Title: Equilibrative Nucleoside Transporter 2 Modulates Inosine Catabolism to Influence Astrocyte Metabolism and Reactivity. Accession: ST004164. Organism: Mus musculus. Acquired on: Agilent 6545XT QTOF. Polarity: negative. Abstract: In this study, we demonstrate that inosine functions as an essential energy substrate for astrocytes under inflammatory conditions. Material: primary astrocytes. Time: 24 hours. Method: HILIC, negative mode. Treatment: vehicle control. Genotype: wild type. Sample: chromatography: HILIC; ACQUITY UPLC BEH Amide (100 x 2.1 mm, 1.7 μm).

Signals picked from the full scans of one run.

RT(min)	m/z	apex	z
0.13	83.0	6.4e2	-
0.14	98.9	1.0e4	-
0.14	100.9	3.1e3	-
0.36	234.0	4.1e2	-
0.60	99.0	3.6e2	-
0.75	73.0	3.9e2	-
0.80	695.3	5.1e2	-
0.81	239.1	5.1e2	-
0.82	220.9	6.5e3	-
0.82	222.9	4.0e3	-
0.82	165.0	7.0e2	-
0.83	59.0	4.6e3	-
0.83	389.3	4.4e3	1
0.83	293.2	2.0e3	-
0.83	374.2	1.4e3	-
0.83	434.3	8.6e2	-
0.84	265.1	3.0e3	1
0.84	473.2	9.0e2	-
0.85	102.0	5.1e2	-
0.88	200.9	1.5e3	-
0.88	217.9	3.8e3	-
0.88	451.9	1.7e3	-
0.88	453.9	8.4e2	-
0.88	219.9	5.2e2	-
0.88	1038.8	3.9e2	-
0.89	215.9	5.4e3	-
0.89	198.9	2.6e3	-
0.89	449.9	1.3e3	-
0.89	568.9	4.4e2	-
0.92	255.2	7.5e3	1
0.92	199.2	1.9e3	-
0.92	322.8	9.5e2	-
0.92	320.8	8.7e2	-
0.93	336.8	8.4e2	-
0.93	324.8	3.6e2	-
0.93	338.8	6.2e2	-
0.96	173.0	4.8e2	-
0.97	217.0	7.5e2	-
0.97	201.0	4.4e2	-
1.01	119.0	7.1e2	-
